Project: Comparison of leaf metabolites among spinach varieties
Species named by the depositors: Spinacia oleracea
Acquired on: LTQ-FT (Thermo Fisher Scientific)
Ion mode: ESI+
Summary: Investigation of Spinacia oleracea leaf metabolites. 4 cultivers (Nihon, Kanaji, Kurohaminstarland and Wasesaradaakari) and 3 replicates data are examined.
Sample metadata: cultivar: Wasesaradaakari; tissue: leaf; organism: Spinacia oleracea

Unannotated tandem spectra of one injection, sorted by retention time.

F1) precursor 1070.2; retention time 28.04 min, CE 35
20-100%	1053.2,1004.7,955.9,1046.6,1048.9,870.8,1040.6,1010.6,587.6,696.2

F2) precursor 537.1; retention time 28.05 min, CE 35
20-100%	361.1,359.2,360.1

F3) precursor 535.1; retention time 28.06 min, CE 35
20-100%	359.1

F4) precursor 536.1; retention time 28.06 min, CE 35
20-100%	359.1,360.1

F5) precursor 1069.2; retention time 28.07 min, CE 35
20-100%	1009.6,1048.6
5-20%	1015.4,910.5,1010.3,1006.9,741.1,1037.8
0-5%	696.4,883.4

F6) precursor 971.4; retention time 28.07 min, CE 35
20-100%	860.3,795.1,953.0,942.0,892.0,897.3,812.2,907.3,861.5,900.8

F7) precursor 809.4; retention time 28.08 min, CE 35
20-100%	780.5,781.4,679.9,750.6,782.4,790.3,681.2,763.1,745.3
5-20%	701.2

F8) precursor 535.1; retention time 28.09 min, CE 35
20-100%	359.1

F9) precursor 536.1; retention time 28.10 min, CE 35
20-100%	360.1,359.1

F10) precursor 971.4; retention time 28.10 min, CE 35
20-100%	917.5,934.3,900.4,861.9,811.4,938.2,929.9,813.6,837.4,685.9

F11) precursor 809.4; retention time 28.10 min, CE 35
20-100%	780.5,781.4,779.9,680.4,791.7,735.9,790.6,730.7,787.5,379.1

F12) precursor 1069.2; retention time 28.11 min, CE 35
20-100%	1009.5,889.5,993.4,1002.7,1040.3
5-20%	692.0,888.9,501.9,929.0,1048.7

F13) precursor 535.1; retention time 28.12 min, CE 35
20-100%	359.1

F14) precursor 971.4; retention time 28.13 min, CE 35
20-100%	913.0,947.4,907.6,883.4,908.5,915.0,901.9,953.2,791.5,803.5

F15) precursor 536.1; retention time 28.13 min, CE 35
20-100%	360.1,359.0

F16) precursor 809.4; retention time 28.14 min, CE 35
20-100%	780.3,791.3,790.3,793.3,731.2,680.3,767.4,781.4
5-20%	697.6,747.6

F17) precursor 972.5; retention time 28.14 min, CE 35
20-100%	879.5,954.5,570.3,701.5,802.9
5-20%	844.5,880.4

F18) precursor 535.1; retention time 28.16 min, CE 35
20-100%	359.1

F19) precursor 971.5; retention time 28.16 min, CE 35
20-100%	929.7,910.1,949.6,946.3,939.2,739.2,902.0,673.3,931.9,849.7

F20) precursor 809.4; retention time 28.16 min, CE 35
20-100%	780.4,791.2,781.5,776.1,767.0,367.4,769.7
5-20%	792.8,594.1,750.3

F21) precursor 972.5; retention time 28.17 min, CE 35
20-100%	953.5,863.4,958.1,886.6,936.7
5-20%	926.2,482.9,816.2,849.2,754.3

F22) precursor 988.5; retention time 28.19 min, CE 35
20-100%	966.8,967.6,914.7,970.4,886.4
5-20%	437.5,954.8,756.5,688.6,897.9

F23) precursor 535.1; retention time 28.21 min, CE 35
20-100%	359.1

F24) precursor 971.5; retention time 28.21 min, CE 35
20-100%	930.7,790.9,836.4,913.2,908.5,942.3,914.6,795.6,947.3,951.1

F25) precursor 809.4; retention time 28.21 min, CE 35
20-100%	780.3,781.3,790.6,792.9,763.5,791.6,736.9,627.0
5-20%	776.6,679.0

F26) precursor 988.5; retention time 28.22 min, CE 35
20-100%	689.3,847.2,583.3,566.2
5-20%	961.4

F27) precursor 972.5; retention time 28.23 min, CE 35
20-100%	953.6,791.5,648.4,815.9,859.1,792.7,582.7
5-20%	644.3,652.8,932.4

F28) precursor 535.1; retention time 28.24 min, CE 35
20-100%	359.1

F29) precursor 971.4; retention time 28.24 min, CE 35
20-100%	954.6,934.9,951.4,950.6,790.9,779.0,841.4,877.7,956.4
5-20%	794.9

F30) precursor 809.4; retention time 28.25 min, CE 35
20-100%	780.3,791.6,781.4,764.4,680.3,792.4,698.5,681.6
5-20%	746.0,790.5

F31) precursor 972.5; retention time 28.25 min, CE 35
20-100%	927.4,839.4,738.2,894.5,939.3,909.9,905.7,560.6,707.3,633.6

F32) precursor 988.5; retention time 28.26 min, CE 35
20-100%	972.1,929.9,967.2,828.1,967.9,947.2,927.6,950.4
5-20%	954.7,920.4

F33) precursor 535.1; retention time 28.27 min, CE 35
20-100%	359.1

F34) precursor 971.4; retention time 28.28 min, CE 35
20-100%	838.5,918.8,953.5,935.4,912.5,949.2,943.1,957.8,950.9,907.3

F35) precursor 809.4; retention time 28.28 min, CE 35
20-100%	780.4,781.4,750.2,791.2,786.2,622.8,697.5,680.4,678.6,786.8

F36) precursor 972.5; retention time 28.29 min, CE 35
20-100%	944.5,860.6,663.8,921.0,668.2,635.8,894.9
5-20%	721.0,909.5,784.1

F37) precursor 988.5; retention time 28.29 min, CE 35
20-100%	895.8,877.9,882.2,563.1,947.3,943.2,669.5,746.6,931.5,777.5

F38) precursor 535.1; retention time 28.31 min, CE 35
20-100%	359.1

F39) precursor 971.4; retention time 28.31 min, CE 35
20-100%	794.9,910.4,893.8,896.1,859.9,932.3,943.6,835.7,908.7,711.5

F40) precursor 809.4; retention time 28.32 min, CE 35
20-100%	780.4,781.5,791.6,794.5,792.6,583.7,681.3,733.2
5-20%	680.2,697.4

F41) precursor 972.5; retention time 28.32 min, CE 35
20-100%	953.1,955.3,946.2,521.0,937.3,717.3,795.3,758.4
5-20%	932.6,492.4

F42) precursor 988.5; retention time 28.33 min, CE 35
20-100%	969.8,949.2,621.6,945.2,908.6,806.6,838.2,907.4
5-20%	548.1,504.3

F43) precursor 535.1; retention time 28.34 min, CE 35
20-100%	359.1

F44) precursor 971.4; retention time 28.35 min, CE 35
20-100%	911.2,917.5,843.1,947.2,845.3,932.8,834.1,918.7,760.5,909.1

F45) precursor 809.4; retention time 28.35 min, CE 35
20-100%	780.3,781.4,681.3,701.0,791.3,758.4,792.3,745.1,680.3,702.3

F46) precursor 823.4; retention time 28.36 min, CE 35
20-100%	785.3,798.9,805.9,805.1,808.8,791.4,723.3,583.3,485.1,661.1

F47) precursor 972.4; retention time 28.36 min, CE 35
20-100%	835.0,939.5,888.1,866.4,874.8,388.2,942.5,927.5,810.5,805.4

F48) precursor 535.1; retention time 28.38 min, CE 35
20-100%	359.1

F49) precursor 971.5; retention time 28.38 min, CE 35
20-100%	955.3,949.6,938.0,910.0,785.3,835.3,940.0,953.4,795.5,942.7

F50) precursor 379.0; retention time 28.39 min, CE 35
20-100%	310.9,310.0

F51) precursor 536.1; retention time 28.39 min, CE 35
20-100%	360.1,359.1

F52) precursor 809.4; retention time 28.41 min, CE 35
20-100%	780.3,791.5,781.4,790.4,788.7,716.2,681.4,632.5,678.9,792.3

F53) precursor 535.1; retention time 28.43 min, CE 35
20-100%	359.1

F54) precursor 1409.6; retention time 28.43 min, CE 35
20-100%	1335.1,1366.0,1128.9,1364.9,1346.3,1345.6
5-20%	1127.4,895.6

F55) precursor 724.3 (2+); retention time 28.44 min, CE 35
20-100%	658.1,849.3,570.2,1315.3,548.3,473.1,319.1,407.1,592.3
5-20%	702.2

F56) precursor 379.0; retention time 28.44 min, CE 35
20-100%	310.9,310.0

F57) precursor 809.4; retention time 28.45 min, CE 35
20-100%	780.5,791.5,790.6,781.4,632.1,697.1,793.5
5-20%	680.2,773.4,721.0

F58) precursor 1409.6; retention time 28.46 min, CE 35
20-100%	1230.0,1227.6

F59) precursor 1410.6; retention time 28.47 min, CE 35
20-100%	1232.6,1053.7

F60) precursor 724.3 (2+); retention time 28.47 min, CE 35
20-100%	658.1,849.2,1315.3,570.1,548.1,473.0,592.2
5-20%	407.0,702.2,1259.3
